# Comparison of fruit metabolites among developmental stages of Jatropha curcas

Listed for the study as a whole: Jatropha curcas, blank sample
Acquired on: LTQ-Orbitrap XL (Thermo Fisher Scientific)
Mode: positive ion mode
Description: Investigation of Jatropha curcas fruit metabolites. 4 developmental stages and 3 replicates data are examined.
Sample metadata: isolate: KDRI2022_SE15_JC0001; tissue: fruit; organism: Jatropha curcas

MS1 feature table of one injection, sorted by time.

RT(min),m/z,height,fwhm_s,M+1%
17.70,275.121,1.3e5,8,27
17.70,117.091,1.2e5,10,-
17.70,347.131,1.0e5,10,-
17.70,1066.376,6.4e4,8,-
17.73,485.092,1.2e5,10,17
17.73,334.092,1.1e5,10,-
17.73,234.135,9.5e4,22,-
17.73,883.208,8.0e4,10,41
17.73,206.045,7.1e4,10,-
17.73,544.106,6.6e4,10,-
17.73,235.118,6.3e4,8,-
17.77,177.034,3.1e5,8,-
17.77,583.166,1.3e5,10,25
17.81,611.160,5.1e5,10,29
17.81,586.122,4.1e5,10,22
17.81,497.092,1.8e5,18,34
17.81,465.102,1.6e5,10,21
17.81,346.128,1.3e5,8,-
17.81,252.145,7.4e4,22,-
17.81,1109.095,5.9e4,14,56
17.84,127.039,3.0e5,10,-
17.84,145.049,1.5e5,10,-
17.84,320.124,1.0e5,8,-
17.84,215.013,8.7e4,10,-
17.84,265.154,8.3e4,10,-
17.87,467.118,4.2e5,10,21
17.87,967.068,3.5e5,35,44
17.87,215.608,3.3e5,8,19
17.87,826.130,3.1e5,10,36
17.87,305.065,2.5e5,10,13
17.87,1155.276,1.3e5,10,59
17.87,595.165,1.2e5,10,-
17.87,639.082,8.5e4,14,26
17.87,256.039,5.9e4,10,-
17.90,411.700,5.8e4,30,-
17.94,983.063,3.0e5,16,47
17.94,1170.111,2.9e5,12,45
17.94,199.029,1.8e5,212,8
17.94,1155.120,1.4e5,34,34
17.94,1301.334,6.3e4,10,-
17.97,177.034,3.3e5,81,-
17.97,185.117,8.5e4,37,-
17.97,270.191,8.4e4,12,-
17.97,401.170,6.9e4,8,-
17.97,230.175,5.9e4,80,-
18.00,613.176,1.2e5,8,24
18.00,253.164,9.2e4,14,-
18.00,630.202,6.7e4,8,-
18.00,559.155,5.9e4,14,-
18.03,295.139,4.8e5,8,10
18.03,319.097,1.7e5,8,-
18.03,317.120,8.5e4,8,-
18.03,163.060,8.1e4,8,-
18.03,1416.179,6.3e4,10,50
18.07,352.103,3.8e5,10,19
18.07,334.092,3.4e5,8,19
18.07,539.150,7.2e4,10,-
18.07,192.065,6.1e4,8,-
18.07,355.102,5.8e4,8,-
18.07,160.076,5.8e4,10,-
18.10,153.127,1.4e5,16,-
18.10,351.201,1.1e5,10,-
18.10,915.110,1.0e5,8,38
18.10,1102.158,6.7e4,8,68
18.14,1013.271,4.9e5,10,59
18.14,219.123,9.2e4,10,-
18.14,668.109,7.2e4,12,-
18.14,171.102,6.4e4,182,-
18.14,1328.134,5.8e4,8,62
18.17,1154.117,2.8e5,34,-
18.20,467.082,4.5e5,9,20
18.20,654.130,2.2e5,9,31
18.20,376.160,1.2e5,7,-
18.24,121.122,3.2e5,186,-
18.24,344.228,1.9e5,9,15
18.24,390.176,1.1e5,9,-
18.24,445.175,7.9e4,7,-
18.24,985.080,7.0e4,50,60
18.24,292.129,6.9e4,7,-
18.26,406.207,1.9e5,9,-
18.26,209.117,1.5e5,11,-
18.26,193.086,1.1e5,9,-
18.26,1101.494,6.8e4,18,131
18.26,245.186,5.9e4,9,-
18.29,795.202,2.2e5,9,128
18.29,605.148,1.7e5,14,28
18.29,883.229,9.7e4,10,45
18.29,600.192,7.8e4,14,38
18.29,607.124,7.0e4,14,36
18.29,311.060,6.9e4,18,-
18.29,183.065,6.9e4,10,-
18.29,339.559,6.8e4,14,33
18.32,408.180,1.7e5,7,-
18.32,653.129,1.6e5,14,-
18.32,1182.351,1.4e5,12,59
18.32,1147.314,1.3e5,10,61
18.32,742.234,1.2e5,9,43
18.32,331.573,1.1e5,14,-
18.32,621.121,7.0e4,12,-
18.35,988.323,8.1e4,12,49
18.35,737.171,7.6e4,18,45
18.35,352.160,6.8e4,14,-
18.35,888.292,6.4e4,9,-
18.38,257.138,3.2e5,9,12
18.38,289.071,1.6e5,10,16
18.38,871.266,9.6e4,9,-
18.38,318.202,9.6e4,9,-
18.38,419.191,6.7e4,10,-
18.41,436.218,2.7e5,9,18
18.41,295.165,1.3e5,9,-
18.41,360.213,8.5e4,9,-
18.41,397.071,7.4e4,9,-
18.41,926.293,6.9e4,9,-
18.44,332.218,4.4e5,7,13
18.44,438.103,1.1e5,9,-
18.44,147.044,1.0e5,9,-
18.44,592.345,8.9e4,14,-
18.44,741.203,6.9e4,7,40
18.44,165.055,6.2e4,15,-
18.47,1170.112,4.7e5,12,48
18.47,1031.267,1.0e5,9,59
18.47,216.123,6.3e4,10,-
18.47,337.111,5.7e4,17,-
18.49,537.082,1.8e5,12,21
18.49,915.220,1.2e5,10,43
18.49,273.550,1.1e5,12,-
18.49,1043.471,7.9e4,15,134
18.52,353.663,8.9e4,7,-
18.52,872.276,8.2e4,15,35
18.52,489.100,8.1e4,15,17
18.52,138.055,7.0e4,12,-
18.55,822.246,1.3e5,9,41
18.55,192.069,9.4e4,10,-
18.55,209.544,7.2e4,7,-
18.58,1138.122,4.9e5,14,57
18.58,409.071,3.7e5,10,18
18.58,408.180,1.2e5,8,-
18.58,361.089,9.1e4,10,-
18.58,701.166,8.7e4,7,-
18.58,737.171,8.4e4,10,-
18.58,356.134,8.1e4,9,-
18.58,1006.210,7.3e4,10,65
18.58,694.234,7.1e4,7,-
18.61,668.110,3.2e5,15,28
18.61,288.192,1.1e5,9,-
18.61,201.112,6.2e4,7,-
18.61,380.192,5.9e4,10,-
18.64,389.239,1.8e5,9,-
18.64,939.235,1.5e5,9,96
18.64,1296.144,8.3e4,10,63
18.64,1109.096,6.2e4,12,47
18.66,1141.086,6.8e4,9,43
18.69,1155.277,6.0e5,10,62
18.69,209.117,3.1e5,10,13
18.69,406.207,3.1e5,12,19
18.69,225.076,2.6e5,9,-
18.69,613.176,1.7e5,9,23
18.69,153.127,1.6e5,9,-
18.69,377.056,1.4e5,9,-
18.69,302.207,9.8e4,10,-
18.69,329.074,8.2e4,7,-
18.69,1172.304,7.0e4,9,94
18.69,351.201,6.9e4,9,-
18.72,404.155,2.6e5,9,21
18.72,712.249,8.0e4,9,-
18.72,185.117,7.6e4,62,-
18.78,759.275,1.2e5,12,36
18.78,378.076,1.0e5,14,-
18.78,185.081,8.1e4,9,-
18.78,1083.267,7.2e4,10,104
18.81,376.100,2.4e5,12,16
18.81,174.055,1.6e5,10,-
18.81,265.155,1.2e5,9,-
18.81,217.050,1.1e5,12,21
18.84,193.050,3.5e5,9,14
18.84,637.103,2.3e5,12,29
18.84,424.082,1.6e5,14,18
18.84,372.129,1.4e5,9,-
18.84,819.219,1.1e5,9,40
18.84,399.176,1.0e5,12,-
18.84,346.197,8.6e4,11,-
18.84,392.074,8.3e4,14,-
18.84,652.114,7.4e4,12,-
18.84,724.256,6.6e4,11,39
18.87,336.108,5.1e5,9,17
18.87,641.171,3.1e5,9,34
18.87,619.093,2.9e5,11,33
18.87,595.166,2.5e5,9,33
18.87,654.130,2.3e5,12,32
18.87,354.118,1.7e5,11,17
18.90,595.144,1.3e5,9,31
18.93,1184.128,4.8e5,18,60
18.93,567.171,2.2e5,12,31
18.93,974.147,1.2e5,12,48
18.93,803.224,8.8e4,9,-
18.93,434.166,6.7e4,9,-
18.96,377.056,1.3e5,9,-
18.96,329.074,7.7e4,7,-
18.99,245.186,2.8e5,8,13
18.99,343.102,2.0e5,8,20
18.99,420.186,1.8e5,10,21
18.99,272.150,9.5e4,7,-
18.99,330.565,8.8e4,10,53
18.99,235.175,5.8e4,32,-
19.01,1161.294,4.9e5,10,59
19.01,400.218,1.7e5,8,20
19.01,141.091,1.6e5,8,-
19.01,603.132,1.4e5,11,35
19.01,270.191,1.2e5,8,-
19.01,361.113,1.1e5,8,-
19.01,581.177,9.5e4,11,39
19.01,378.139,6.7e4,8,-
19.01,600.123,6.4e4,10,64
19.01,114.091,6.2e4,34,-
19.01,789.208,5.8e4,10,-
19.04,406.207,5.1e5,8,19
19.04,227.128,3.0e5,10,16
19.04,338.181,1.9e5,8,14
19.04,388.254,1.4e5,10,-
19.04,159.102,8.5e4,10,-
19.07,123.044,7.3e4,5,-
19.09,361.050,2.4e5,10,17
19.09,1013.272,2.1e5,10,53
19.09,423.180,1.6e5,8,-
19.09,651.129,1.0e5,8,-
19.09,206.047,9.2e4,8,-
19.09,330.573,8.3e4,8,29
19.09,679.260,7.9e4,8,-
19.09,1457.181,6.8e4,8,68
19.09,1006.138,6.4e4,13,47
19.12,1128.138,5.3e5,10,54
19.12,941.090,4.1e5,10,48
19.12,773.214,2.5e5,8,35
19.12,139.039,1.9e5,10,-
19.12,407.055,1.1e5,10,21
19.12,165.055,9.5e4,10,-
19.12,1401.192,9.4e4,8,71
19.12,123.044,9.4e4,6,-
19.12,139.038,7.7e4,11,-
19.15,185.534,6.6e4,10,-
19.15,169.050,6.2e4,10,-
19.15,909.209,6.0e4,6,-
19.17,1443.341,8.7e4,10,102
19.17,819.089,7.5e4,15,30
19.17,727.224,6.2e4,10,26
19.20,579.150,2.9e5,8,35
19.23,805.256,2.0e5,9,-
19.23,437.158,2.0e5,12,19
19.23,177.055,1.9e5,11,11
19.23,454.171,1.8e5,11,21
19.23,437.129,1.6e5,12,24
19.23,437.122,8.1e4,11,-
19.23,1247.055,6.5e4,7,-
19.23,822.282,6.4e4,7,-
19.23,437.169,6.1e4,12,-
19.23,597.181,6.0e4,12,-
19.26,507.108,4.0e5,12,23
19.26,1309.420,2.2e5,7,72
19.26,1326.446,2.1e5,7,80
19.26,273.076,2.1e5,11,16
19.26,897.240,1.9e5,9,52
19.26,456.118,1.9e5,11,43
19.26,583.202,1.7e5,7,23
19.26,401.123,1.6e5,11,24
19.26,267.086,1.6e5,9,-
19.26,525.118,1.3e5,11,18
19.26,1333.378,1.0e5,7,84
19.26,674.186,1.0e5,7,90
19.26,315.086,9.4e4,11,-
19.26,895.264,8.4e4,9,59
19.26,357.097,8.2e4,9,-
19.26,825.318,8.0e4,9,-
19.26,383.113,7.4e4,7,-
19.26,279.076,7.2e4,12,-
19.26,892.255,6.2e4,7,120
19.26,333.097,6.2e4,9,-
19.29,1028.484,1.5e5,12,105
19.29,567.165,1.2e5,11,25
19.29,553.113,9.8e4,12,-
19.29,437.173,6.2e4,11,-
19.32,1073.241,3.8e5,7,50
19.32,1090.268,2.8e5,9,52
19.32,287.149,6.4e4,9,-
19.32,209.117,5.8e4,11,-
19.35,565.155,2.7e5,11,27
19.35,797.047,2.1e5,9,40
19.35,661.061,1.8e5,9,-
19.35,1103.179,9.8e4,5,-
19.35,441.082,8.9e4,9,-
19.35,984.095,8.6e4,7,-
19.35,659.085,8.4e4,9,-
19.38,364.655,3.9e5,7,49
19.41,163.075,1.1e5,9,-
19.41,1389.227,1.0e5,14,65
19.41,1419.165,9.9e4,7,67
19.41,153.127,9.6e4,9,-
19.41,360.071,7.7e4,7,-
19.41,344.134,7.0e4,7,-
19.44,765.183,1.2e5,7,83
19.44,857.973,8.0e4,15,-
19.44,229.143,7.9e4,15,-
19.44,1286.456,6.6e4,14,116
19.44,408.223,6.1e4,9,-
19.47,1023.053,1.0e5,14,44
19.47,977.047,7.2e4,15,55
19.47,445.758,7.1e4,12,49
19.47,532.543,7.0e4,15,54
19.50,992.576,8.0e4,12,105
19.52,975.071,2.2e5,15,45
19.52,783.033,1.7e5,8,36
19.52,524.521,1.4e5,15,53
19.52,516.535,1.2e5,14,36
19.52,991.045,9.9e4,19,47
19.52,309.097,9.4e4,12,20
19.52,327.107,7.1e4,12,-
19.52,1287.459,6.6e4,17,23
19.55,537.048,1.8e5,15,56
19.55,203.128,9.2e4,8,-
19.55,783.101,8.6e4,12,39
19.55,508.546,6.6e4,17,-
19.58,425.274,5.9e5,7,22
19.58,245.186,2.2e5,9,13
19.58,343.102,1.2e5,9,-
19.58,858.307,7.9e4,15,-
19.61,389.217,5.6e5,9,20
19.61,227.164,2.4e5,11,11
19.61,361.113,9.9e4,9,-
19.61,209.154,8.4e4,10,-
19.66,1171.168,5.8e5,11,55
19.66,1111.111,3.7e5,11,52
19.66,639.082,1.6e5,9,27
19.66,1133.092,9.5e4,11,44
19.66,603.531,7.6e4,9,56
19.66,616.058,7.4e4,11,66
19.66,1093.099,6.2e4,9,40
19.70,1013.271,1.5e5,9,50
19.73,619.092,3.6e5,11,30
19.73,432.280,1.0e5,9,-
19.76,325.139,2.7e5,8,-
19.76,153.127,9.4e4,10,-
19.76,281.138,7.1e4,10,-
19.76,1301.334,7.0e4,8,48
19.79,977.110,1.8e5,17,46
19.79,225.076,1.2e5,10,-
19.79,1164.158,6.9e4,15,40
19.82,306.134,2.2e5,9,27
19.82,559.155,2.1e5,13,34
19.82,867.213,1.7e5,9,-
19.82,1130.123,1.4e5,9,39
19.82,625.064,7.4e4,13,60
19.82,267.180,7.0e4,16,-
19.82,284.207,6.5e4,13,-
19.82,1189.180,5.8e4,13,62
19.86,654.130,1.4e5,11,-
19.88,437.144,3.5e5,9,26
19.88,495.113,2.2e5,7,22
19.88,452.197,1.9e5,9,55
19.88,301.091,1.8e5,9,-
19.88,681.124,7.3e4,9,-
19.88,507.113,6.5e4,9,-
19.88,454.170,6.4e4,7,-
19.91,1221.315,2.0e5,7,48
19.91,193.143,1.0e5,37,-
19.91,565.125,5.8e4,13,49
19.94,322.568,1.3e5,10,33
19.94,584.128,9.6e4,8,67
19.94,566.171,8.4e4,10,-
19.94,1092.489,8.3e4,8,107
19.94,330.554,7.6e4,10,33
19.94,374.228,5.8e4,8,-
19.97,359.229,3.0e5,8,21
19.97,587.137,1.9e5,12,26
19.97,565.131,1.9e5,8,-
19.97,565.185,1.3e5,7,-
19.97,565.117,9.3e4,8,-
19.97,635.118,7.1e4,12,42
19.97,592.114,6.5e4,7,-
19.97,603.111,6.1e4,12,-
19.99,1289.357,8.4e4,7,55
19.99,424.069,7.1e4,8,-
19.99,296.034,5.8e4,12,-
20.02,185.117,6.7e4,80,-
20.05,327.107,1.4e5,8,-
20.05,309.097,9.0e4,8,-
20.05,773.213,6.8e4,19,40
20.05,332.218,6.2e4,9,-
20.08,622.177,3.8e5,9,35
20.08,437.108,3.5e5,9,20
20.08,1138.122,1.4e5,16,55
20.08,587.329,1.2e5,10,34
20.08,479.118,1.1e5,9,26
20.08,675.114,7.4e4,11,-
20.11,867.213,3.0e5,14,54
20.11,951.074,2.9e5,14,44
20.11,448.181,6.1e4,9,-
20.14,222.076,5.7e5,11,13
20.14,465.103,1.7e5,7,23
20.20,1155.277,1.6e5,13,66
20.20,405.248,7.4e4,11,-
20.20,1006.137,6.8e4,24,80
